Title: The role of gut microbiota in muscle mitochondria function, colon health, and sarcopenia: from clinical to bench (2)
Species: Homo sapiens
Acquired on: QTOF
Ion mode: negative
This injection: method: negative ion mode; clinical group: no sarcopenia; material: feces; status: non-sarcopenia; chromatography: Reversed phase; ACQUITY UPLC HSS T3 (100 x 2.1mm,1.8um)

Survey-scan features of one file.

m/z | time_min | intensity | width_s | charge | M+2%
243.018 | 0.74 | 1.7e4 | 2 | 1 | 4
78.960 | 0.74 | 4.2e3 | 3 | - | -
92.929 | 0.74 | 3.5e3 | 2 | - | -
155.002 | 0.74 | 3.2e3 | 2 | - | -
152.937 | 0.74 | 2.7e3 | 2 | - | -
94.926 | 0.74 | 2.3e3 | 2 | - | -
154.934 | 0.74 | 2.3e3 | 2 | - | -
176.981 | 0.75 | 9.1e3 | 3 | 1 | 37
227.023 | 0.75 | 7.7e3 | 3 | - | -
146.046 | 0.75 | 5.6e3 | 3 | - | -
215.033 | 0.75 | 4.9e3 | 2 | - | -
318.992 | 0.75 | 3.3e3 | 2 | 1 | -
192.958 | 0.75 | 3.1e3 | 2 | - | -
152.987 | 0.75 | 2.7e3 | 2 | - | -
225.007 | 0.75 | 1.7e3 | 3 | - | -
377.085 | 0.75 | 1.4e3 | 2 | - | -
139.008 | 0.76 | 8.6e3 | 2 | - | -
257.033 | 0.76 | 2.8e3 | 3 | - | -
124.007 | 0.76 | 1.7e3 | 3 | - | -
228.035 | 0.76 | 1.5e3 | 3 | - | -
359.014 | 0.77 | 1.6e4 | 2 | 1 | 12
157.035 | 0.77 | 4.2e3 | 3 | - | -
441.015 | 0.77 | 3.8e3 | 2 | 1 | -
374.992 | 0.77 | 2.6e3 | 2 | - | -
456.992 | 0.77 | 2.1e3 | 2 | 1 | -
201.026 | 0.78 | 1.8e5 | 3 | 1 | 9
217.003 | 0.78 | 4.3e4 | 3 | 1 | 1
283.028 | 0.78 | 2.3e4 | 2 | 1 | -
299.004 | 0.78 | 1.1e4 | 2 | 1 | 11
381.005 | 0.78 | 6.6e3 | 2 | 1 | 20
365.031 | 0.78 | 4.9e3 | 2 | - | -
538.992 | 0.78 | 4.4e3 | 2 | 1 | 31
523.017 | 0.78 | 4.0e3 | 2 | - | -
173.013 | 0.78 | 2.2e3 | 3 | - | -
620.994 | 0.78 | 1.9e3 | 2 | - | -
554.968 | 0.78 | 1.6e3 | 2 | - | -
636.969 | 0.78 | 1.4e3 | 2 | - | -
141.017 | 0.79 | 2.3e4 | 3 | - | -
156.991 | 0.79 | 6.3e3 | 3 | - | -
478.982 | 0.79 | 5.0e3 | 2 | 1 | 28
463.008 | 0.79 | 4.4e3 | 2 | 1 | -
396.980 | 0.79 | 4.1e3 | 2 | - | -
494.957 | 0.79 | 2.5e3 | 2 | - | -
284.073 | 0.79 | 1.2e4 | 1 | - | -
300.049 | 0.79 | 3.7e3 | 1 | 1 | -
382.041 | 0.79 | 2.7e3 | 2 | - | -
366.066 | 0.79 | 2.2e3 | 2 | - | -
258.083 | 0.79 | 2.0e3 | 2 | - | -
59.015 | 0.80 | 8.6e3 | 4 | - | -
274.140 | 0.80 | 2.5e3 | 2 | - | -
427.132 | 0.80 | 1.5e3 | 2 | - | -
443.106 | 0.80 | 1.4e3 | 2 | - | -
89.025 | 0.81 | 4.1e3 | 4 | - | -
119.035 | 0.81 | 3.5e3 | 3 | - | -
120.063 | 0.81 | 2.9e3 | 5 | - | -
101.025 | 0.81 | 2.5e3 | 5 | - | -
84.046 | 0.81 | 2.0e3 | 3 | - | -
100.041 | 0.81 | 1.9e3 | 2 | - | -
71.014 | 0.81 | 1.9e3 | 5 | - | -
317.146 | 0.81 | 1.6e3 | 4 | - | -
114.056 | 0.81 | 1.4e3 | 3 | - | -
202.073 | 0.82 | 3.3e5 | 3 | - | -
423.161 | 0.82 | 1.0e4 | 2 | - | -
304.103 | 0.82 | 6.7e3 | 2 | - | -
286.104 | 0.82 | 3.0e3 | 2 | - | -
318.130 | 0.82 | 2.7e3 | 3 | - | -
204.076 | 0.82 | 2.6e3 | 4 | - | -
159.078 | 0.82 | 2.5e3 | 4 | - | -
113.025 | 0.82 | 2.3e3 | 7 | - | -
544.187 | 0.82 | 2.2e3 | 2 | - | -
179.056 | 0.82 | 2.0e3 | 5 | - | -
382.135 | 0.82 | 1.8e3 | 2 | - | -
156.067 | 0.82 | 1.7e3 | 4 | - | -
173.094 | 0.82 | 1.7e3 | 2 | - | -
341.109 | 0.82 | 1.7e3 | 4 | - | -
102.056 | 0.82 | 1.4e3 | 7 | - | -
526.177 | 0.83 | 1.4e4 | 2 | 1 | 12
112.986 | 0.83 | 1.4e4 | 4 | - | -
383.119 | 0.83 | 5.9e3 | 3 | 1 | 7
116.072 | 0.83 | 5.9e3 | 4 | - | -
146.046 | 0.83 | 5.0e3 | 3 | - | -
406.146 | 0.83 | 3.4e3 | 2 | - | -
172.062 | 0.83 | 2.6e3 | 2 | - | -
437.090 | 0.83 | 1.6e3 | 4 | - | -
122.025 | 0.83 | 1.6e3 | 2 | - | -
132.031 | 0.83 | 1.5e3 | 2 | - | -
174.041 | 0.84 | 5.4e3 | 2 | - | -
191.056 | 0.84 | 3.0e3 | 3 | - | -
128.036 | 0.84 | 2.6e3 | 3 | - | -
221.067 | 0.84 | 2.5e3 | 3 | - | -
161.045 | 0.84 | 2.2e3 | 4 | - | -
87.010 | 0.84 | 1.6e3 | 4 | - | -
256.059 | 0.84 | 1.5e3 | 3 | - | -
130.051 | 0.84 | 1.5e3 | 3 | - | -
159.030 | 0.84 | 1.5e3 | 4 | - | -
359.075 | 0.84 | 9.5e3 | 3 | 1 | 29
323.098 | 0.84 | 7.5e3 | 4 | 1 | -
258.992 | 0.84 | 5.0e3 | 2 | - | -
222.992 | 0.84 | 3.8e3 | 2 | - | -
241.002 | 0.84 | 2.6e3 | 2 | - | -
99.009 | 0.84 | 2.3e3 | 2 | - | -
85.030 | 0.84 | 2.1e3 | 4 | - | -
230.067 | 0.84 | 1.9e3 | 3 | - | -
252.074 | 0.84 | 1.9e3 | 2 | - | -
175.025 | 0.84 | 1.8e3 | 2 | - | -
290.088 | 0.84 | 1.7e3 | 4 | - | -
129.020 | 0.84 | 1.5e3 | 3 | - | -
253.002 | 0.84 | 1.4e3 | 2 | - | -
176.986 | 0.85 | 1.4e4 | 2 | 1 | -
80.966 | 0.85 | 6.7e3 | 3 | - | -
243.018 | 0.85 | 5.7e3 | 3 | 1 | 29
139.007 | 0.85 | 5.0e3 | 3 | - | -
147.030 | 0.85 | 4.3e3 | 2 | - | -
227.023 | 0.85 | 3.7e3 | 3 | 1 | -
152.986 | 0.85 | 3.7e3 | 3 | - | -
257.034 | 0.85 | 3.6e3 | 3 | - | -
261.007 | 0.85 | 2.7e3 | 3 | - | -
194.997 | 0.85 | 2.5e3 | 8 | - | -
206.997 | 0.85 | 2.3e3 | 2 | - | -
305.086 | 0.85 | 1.9e3 | 3 | - | -
267.018 | 0.85 | 1.6e3 | 3 | - | -
225.007 | 0.85 | 1.6e3 | 3 | - | -
341.064 | 0.85 | 1.6e3 | 3 | - | -
195.033 | 0.85 | 1.5e3 | 3 | - | -
255.018 | 0.85 | 1.5e3 | 3 | - | -
386.093 | 0.86 | 5.7e3 | 3 | 1 | -
188.056 | 0.86 | 3.5e3 | 2 | - | -
133.051 | 0.86 | 2.1e3 | 3 | - | -
179.002 | 0.86 | 1.7e3 | 3 | - | -
135.031 | 0.87 | 1.7e3 | 3 | - | -
201.025 | 0.89 | 2.5e4 | 3 | 1 | 10
217.003 | 0.89 | 2.3e4 | 2 | 1 | -
343.037 | 0.89 | 1.5e4 | 2 | 1 | 24
346.011 | 0.89 | 1.3e4 | 2 | 1 | 24
359.014 | 0.89 | 5.6e3 | 2 | 1 | 16
204.000 | 0.89 | 3.7e3 | 3 | 1 | 16
374.992 | 0.89 | 2.1e3 | 2 | - | -
361.989 | 0.89 | 2.0e3 | 2 | 1 | -
173.013 | 0.89 | 1.5e3 | 3 | - | -
501.025 | 0.89 | 1.5e3 | 2 | - | -
219.978 | 0.90 | 2.1e3 | 4 | - | -
348.986 | 0.90 | 1.6e3 | 3 | - | -
206.975 | 0.90 | 1.4e3 | 4 | - | -
146.966 | 0.92 | 1.8e3 | 5 | - | -
78.959 | 0.98 | 4.9e3 | 21 | - | -
249.978 | 1.01 | 1.6e3 | 13 | - | -
189.957 | 1.01 | 1.5e3 | 13 | - | -
221.845 | 1.08 | 1.5e3 | 3 | - | -
219.847 | 1.09 | 2.3e3 | 3 | - | -
255.822 | 1.09 | 1.4e3 | 3 | - | -
143.865 | 1.09 | 1.4e3 | 5 | - | -
197.808 | 1.09 | 8.8e3 | 2 | - | -
195.811 | 1.09 | 7.7e3 | 2 | - | -
160.842 | 1.09 | 7.2e3 | 2 | - | -
162.839 | 1.09 | 5.8e3 | 2 | - | -
199.805 | 1.09 | 4.1e3 | 2 | - | -
141.868 | 1.09 | 2.5e3 | 4 | - | -
164.837 | 1.09 | 1.6e3 | 2 | - | -
96.961 | 1.12 | 9.4e4 | 7 | - | -
368.083 | 1.12 | 3.9e3 | 3 | 1 | -
61.989 | 1.12 | 3.4e3 | 4 | - | -
386.093 | 1.12 | 3.4e3 | 2 | - | -
323.098 | 1.12 | 2.5e3 | 5 | 1 | -
78.035 | 1.12 | 2.2e3 | 2 | - | -
286.094 | 1.12 | 1.6e3 | 3 | - | -
204.087 | 1.12 | 1.4e3 | 2 | - | -
135.031 | 1.13 | 1.6e4 | 2 | 1 | -
188.056 | 1.13 | 7.7e3 | 2 | 1 | -
79.958 | 1.13 | 6.4e3 | 24 | - | -
224.068 | 1.13 | 4.0e3 | 2 | 1 | -
180.067 | 1.13 | 3.3e3 | 3 | 1 | -
252.073 | 1.13 | 3.1e3 | 3 | 1 | -
122.025 | 1.13 | 2.7e3 | 2 | - | -
98.957 | 1.13 | 2.5e3 | 31 | - | -
134.047 | 1.13 | 2.0e3 | 2 | - | -
111.020 | 1.13 | 1.9e3 | 3 | - | -
305.085 | 1.13 | 1.5e3 | 4 | - | -
151.026 | 1.14 | 1.7e4 | 2 | 1 | -
258.992 | 1.14 | 2.4e3 | 3 | - | -
289.067 | 1.14 | 2.3e3 | 3 | - | -
243.062 | 1.14 | 1.9e3 | 3 | - | -
402.125 | 1.15 | 1.4e3 | 3 | - | -
206.997 | 1.16 | 1.8e3 | 3 | - | -
249.007 | 1.17 | 2.0e3 | 3 | - | -
168.047 | 1.18 | 2.2e3 | 3 | - | -
245.013 | 1.18 | 4.3e3 | 4 | 1 | -
159.066 | 1.18 | 1.8e3 | 3 | - | -
130.088 | 1.20 | 9.0e3 | 3 | 1 | -
175.025 | 1.20 | 4.8e3 | 5 | - | -
157.014 | 1.20 | 2.0e3 | 4 | - | -
283.882 | 1.23 | 3.3e3 | 4 | - | -
121.044 | 1.24 | 3.8e4 | 4 | 1 | 1
77.055 | 1.24 | 6.7e3 | 4 | 1 | -
245.909 | 1.24 | 4.1e3 | 4 | - | -
102.028 | 1.24 | 2.9e3 | 4 | - | -
281.885 | 1.24 | 2.9e3 | 4 | - | -
247.906 | 1.24 | 2.8e3 | 4 | - | -
125.874 | 1.24 | 1.8e3 | 29 | - | -
117.020 | 1.25 | 2.5e3 | 5 | - | -
267.073 | 1.28 | 2.8e3 | 3 | - | -
323.134 | 1.33 | 1.4e3 | 4 | - | -
147.067 | 1.39 | 1.7e3 | 8 | - | -
103.040 | 1.40 | 4.1e3 | 6 | - | -
323.134 | 1.53 | 1.5e3 | 4 | - | -
143.865 | 1.63 | 2.5e3 | 143 | - | -
141.868 | 1.64 | 3.8e3 | 143 | - | -
251.095 | 1.68 | 3.8e3 | 5 | 1 | -
255.899 | 1.71 | 1.4e3 | 5 | - | -
87.046 | 1.72 | 6.0e3 | 5 | - | -
181.054 | 1.72 | 5.9e3 | 5 | 1 | -
131.035 | 1.73 | 8.8e3 | 5 | 1 | -
117.056 | 1.74 | 2.7e4 | 4 | 1 | -
241.920 | 1.74 | 2.5e3 | 4 | - | -
161.082 | 1.75 | 1.9e3 | 4 | - | -
243.917 | 1.76 | 1.4e3 | 5 | - | -
115.041 | 1.77 | 1.5e3 | 7 | - | -
164.072 | 1.81 | 2.1e4 | 3 | 1 | -
147.046 | 1.81 | 1.4e3 | 4 | - | -
143.071 | 1.82 | 7.4e3 | 4 | 1 | -
262.039 | 1.83 | 2.2e3 | 6 | - | -
165.042 | 1.86 | 1.5e3 | 4 | - | -
117.056 | 1.87 | 5.3e3 | 4 | - | -
249.978 | 1.92 | 1.4e3 | 75 | - | -
283.039 | 1.94 | 8.5e3 | 6 | 1 | 5
313.056 | 2.01 | 2.0e3 | 4 | - | -
131.035 | 2.02 | 9.9e3 | 4 | 1 | -
87.046 | 2.03 | 5.4e3 | 4 | - | -
218.103 | 2.06 | 3.4e3 | 3 | - | -
135.046 | 2.07 | 1.4e3 | 8 | - | -
251.096 | 2.13 | 1.2e4 | 3 | 1 | 4
253.119 | 2.22 | 1.1e4 | 3 | 1 | -
185.082 | 2.24 | 1.9e3 | 3 | - | -
160.040 | 2.27 | 5.7e3 | 3 | - | -
161.082 | 2.27 | 4.8e3 | 4 | 1 | -
206.046 | 2.27 | 3.2e3 | 3 | - | -
254.067 | 2.31 | 2.1e3 | 4 | - | -
241.108 | 2.31 | 1.9e3 | 3 | - | -
195.053 | 2.32 | 1.5e4 | 3 | 1 | -
208.114 | 2.36 | 4.7e3 | 3 | 1 | -
203.083 | 2.38 | 2.6e3 | 3 | 1 | -
251.096 | 2.41 | 2.0e4 | 3 | 1 | -
145.051 | 2.41 | 2.9e3 | 3 | - | -
181.992 | 2.41 | 3.8e3 | 5 | 1 | -
131.071 | 2.41 | 3.5e3 | 4 | - | -
198.033 | 2.43 | 3.2e3 | 3 | - | -
165.056 | 2.46 | 1.4e3 | 6 | - | -
123.045 | 2.56 | 3.5e3 | 4 | - | -
121.029 | 2.56 | 1.5e3 | 4 | - | -
143.071 | 2.57 | 1.4e3 | 7 | - | -
335.044 | 2.58 | 1.5e3 | 3 | - | -
311.070 | 2.61 | 1.4e3 | 3 | - | -
399.099 | 2.64 | 4.8e3 | 5 | 1 | 8
241.071 | 2.65 | 1.5e3 | 3 | - | -
167.071 | 2.68 | 2.1e3 | 3 | - | -
157.087 | 2.70 | 7.1e3 | 3 | 1 | -
311.070 | 2.75 | 1.8e3 | 3 | 1 | -
94.030 | 2.76 | 1.5e3 | 2 | - | -
266.103 | 2.77 | 1.9e3 | 3 | - | -
137.061 | 2.79 | 4.2e4 | 3 | 1 | -
181.051 | 2.79 | 3.5e4 | 3 | 1 | -
343.889 | 2.79 | 5.8e3 | 3 | 1 | 24
341.892 | 2.79 | 5.2e3 | 3 | 1 | -
363.108 | 2.79 | 3.9e3 | 2 | 1 | -
226.036 | 2.79 | 2.2e3 | 3 | - | -
95.051 | 2.79 | 2.0e3 | 3 | - | -
554.281 | 2.81 | 1.4e3 | 5 | 1 | -
167.071 | 3.00 | 3.7e3 | 3 | - | -
233.086 | 3.03 | 1.0e5 | 3 | 1 | 2
137.025 | 3.03 | 2.3e3 | 3 | - | -
93.035 | 3.03 | 1.9e3 | 4 | - | -
183.083 | 3.04 | 6.3e4 | 3 | 1 | 1
251.096 | 3.04 | 8.8e3 | 3 | 1 | -
139.092 | 3.04 | 5.0e3 | 3 | 1 | -
343.923 | 3.04 | 3.0e3 | 3 | - | -
345.921 | 3.04 | 2.6e3 | 3 | - | -
347.113 | 3.04 | 2.1e3 | 4 | 1 | -
182.076 | 3.05 | 1.6e3 | 3 | - | -
181.050 | 3.06 | 3.3e3 | 3 | 1 | -
135.046 | 3.06 | 1.9e3 | 3 | - | -
159.066 | 3.08 | 3.3e3 | 3 | - | -
229.098 | 3.08 | 2.8e3 | 3 | 1 | -
593.150 | 3.08 | 1.6e3 | 3 | 1 | -
87.046 | 3.09 | 1.0e5 | 3 | 1 | -
109.030 | 3.11 | 1.9e4 | 3 | 1 | -
151.040 | 3.11 | 1.9e3 | 2 | - | -
233.894 | 3.11 | 1.7e3 | 4 | - | -
131.071 | 3.12 | 2.3e3 | 3 | - | -
777.198 | 3.17 | 1.4e3 | 3 | - | -
283.082 | 3.19 | 5.2e3 | 3 | 1 | -
245.013 | 3.24 | 6.3e3 | 4 | 1 | -
285.171 | 3.25 | 2.9e4 | 2 | 1 | 2
321.147 | 3.25 | 4.9e3 | 3 | 1 | 26
348.166 | 3.25 | 2.5e3 | 2 | 1 | -
446.011 | 3.25 | 2.3e3 | 3 | 1 | 84
281.106 | 3.25 | 2.0e3 | 3 | - | -
333.134 | 3.26 | 2.4e3 | 3 | 1 | -
305.069 | 3.27 | 1.9e3 | 4 | - | -
137.061 | 3.29 | 1.8e3 | 2 | - | -
413.114 | 3.30 | 1.6e3 | 6 | 1 | -
269.103 | 3.31 | 3.8e3 | 2 | - | -
382.128 | 3.31 | 2.5e3 | 3 | 1 | -
355.109 | 3.31 | 1.8e3 | 2 | - | -
217.108 | 3.31 | 1.6e3 | 3 | - | -
281.139 | 3.33 | 1.2e4 | 3 | 1 | -
107.051 | 3.36 | 2.1e4 | 3 | 1 | -
311.881 | 3.36 | 2.8e3 | 3 | - | -
313.878 | 3.36 | 2.6e3 | 3 | - | -
139.041 | 3.36 | 2.6e3 | 3 | - | -
121.029 | 3.36 | 2.3e3 | 3 | - | -
93.035 | 3.36 | 1.5e3 | 3 | - | -
377.135 | 3.38 | 1.7e3 | 3 | - | -
299.149 | 3.40 | 2.7e3 | 3 | - | -
239.059 | 3.42 | 1.4e3 | 4 | - | -
331.118 | 3.44 | 1.8e3 | 3 | - | -
345.098 | 3.44 | 1.5e3 | 5 | - | -
209.085 | 3.47 | 2.1e3 | 4 | - | -
247.118 | 3.49 | 1.6e3 | 4 | - | -
209.046 | 3.51 | 1.5e3 | 11 | - | -
315.087 | 3.51 | 1.4e3 | 5 | - | -
243.124 | 3.53 | 4.5e3 | 3 | 1 | -
190.051 | 3.53 | 4.2e3 | 3 | 1 | -
146.061 | 3.53 | 1.9e3 | 3 | - | -
505.207 | 3.54 | 1.8e4 | 3 | 1 | 3
568.202 | 3.54 | 1.7e3 | 3 | 1 | -
649.248 | 3.57 | 1.8e3 | 3 | 1 | -
159.066 | 3.58 | 6.6e3 | 3 | 1 | -
283.155 | 3.58 | 2.9e3 | 3 | 1 | -
115.077 | 3.58 | 1.8e3 | 3 | - | -
331.118 | 3.65 | 3.4e3 | 4 | 1 | -
165.056 | 3.67 | 6.5e4 | 3 | 1 | 1
325.897 | 3.67 | 2.9e3 | 3 | 1 | 84
333.134 | 3.67 | 1.5e3 | 3 | - | -
379.179 | 3.68 | 1.4e3 | 3 | - | -
915.275 | 3.69 | 1.6e3 | 3 | 1 | -
145.087 | 3.69 | 2.4e3 | 23 | - | -
227.129 | 3.69 | 2.0e3 | 3 | - | -
241.108 | 3.71 | 2.0e3 | 3 | - | -
257.819 | 3.76 | 3.2e3 | 68 | - | -
173.082 | 3.77 | 4.0e3 | 3 | - | -
311.150 | 3.78 | 7.0e3 | 2 | 1 | -
539.321 | 3.79 | 2.0e3 | 2 | 1 | -
295.122 | 3.79 | 1.7e3 | 3 | - | -
219.846 | 3.83 | 4.9e3 | 66 | - | -
221.843 | 3.83 | 3.0e3 | 67 | - | -
163.040 | 3.83 | 1.8e3 | 3 | - | -
255.822 | 3.84 | 3.0e3 | 67 | - | -
217.003 | 3.84 | 2.1e3 | 53 | - | -
233.085 | 3.84 | 1.4e3 | 3 | - | -
301.165 | 3.87 | 2.0e3 | 3 | - | -
526.283 | 3.87 | 2.0e3 | 3 | 1 | -
309.134 | 3.90 | 4.0e3 | 6 | 1 | -
217.108 | 3.90 | 3.0e3 | 3 | - | -
313.071 | 3.91 | 1.4e3 | 5 | - | -
223.014 | 3.93 | 1.5e3 | 4 | - | -
325.897 | 3.94 | 2.0e4 | 3 | 1 | 86
197.808 | 3.94 | 9.8e3 | 43 | - | -
160.842 | 3.94 | 9.0e3 | 23 | - | -
195.811 | 3.94 | 8.7e3 | 43 | - | -
162.839 | 3.94 | 7.9e3 | 23 | - | -
353.100 | 3.94 | 5.6e3 | 3 | 1 | -
329.891 | 3.94 | 4.5e3 | 3 | 1 | 13
199.805 | 3.94 | 4.3e3 | 46 | - | -
455.983 | 3.94 | 3.0e3 | 3 | 1 | 57
164.836 | 3.94 | 2.6e3 | 4 | - | -
250.033 | 3.94 | 2.5e3 | 3 | - | -
165.057 | 3.94 | 9.4e5 | 3 | 1 | -
331.119 | 3.94 | 1.4e5 | 2 | 1 | -
121.067 | 3.94 | 1.2e5 | 3 | 1 | -
119.051 | 3.94 | 3.5e4 | 3 | 1 | -
106.043 | 3.94 | 1.4e4 | 3 | 1 | -
329.102 | 3.94 | 5.1e3 | 3 | - | -
210.041 | 3.94 | 3.5e3 | 4 | 1 | -
535.127 | 3.94 | 1.8e3 | 3 | 1 | -
432.060 | 3.94 | 1.4e3 | 3 | 1 | -
579.171 | 3.97 | 3.2e4 | 3 | 1 | 4
615.147 | 3.97 | 1.4e4 | 3 | 1 | 25
642.166 | 3.97 | 1.3e4 | 3 | 1 | 5
677.138 | 3.97 | 3.3e3 | 3 | 1 | 9
1067.373 | 3.98 | 8.4e3 | 2 | 1 | 14
487.198 | 3.98 | 2.7e5 | 3 | 1 | 2
550.192 | 3.98 | 4.6e4 | 3 | 1 | 3
523.173 | 3.98 | 1.8e4 | 3 | 1 | 23
975.400 | 3.98 | 8.8e3 | 2 | 1 | 15
648.037 | 3.98 | 5.0e3 | 3 | 1 | 86
347.186 | 3.98 | 4.1e3 | 3 | 1 | -
585.163 | 3.98 | 2.8e3 | 3 | 1 | -
572.173 | 3.98 | 1.4e3 | 3 | 1 | -
652.033 | 3.98 | 1.4e3 | 3 | - | -
98.067 | 4.00 | 7.1e4 | 3 | 1 | -
156.072 | 4.00 | 4.4e4 | 3 | 1 | 1
112.082 | 4.00 | 4.9e3 | 3 | 1 | -
323.161 | 4.00 | 1.4e3 | 7 | - | -
97.060 | 4.01 | 2.4e3 | 3 | - | -
155.065 | 4.02 | 1.5e3 | 4 | - | -
329.102 | 4.03 | 1.5e4 | 3 | 1 | 3
392.098 | 4.03 | 1.3e4 | 3 | 1 | 4
365.079 | 4.03 | 4.6e3 | 3 | 1 | 29
257.819 | 4.03 | 2.8e3 | 5 | - | -
221.843 | 4.03 | 2.5e3 | 5 | - | -
489.943 | 4.03 | 1.7e3 | 3 | 1 | 85
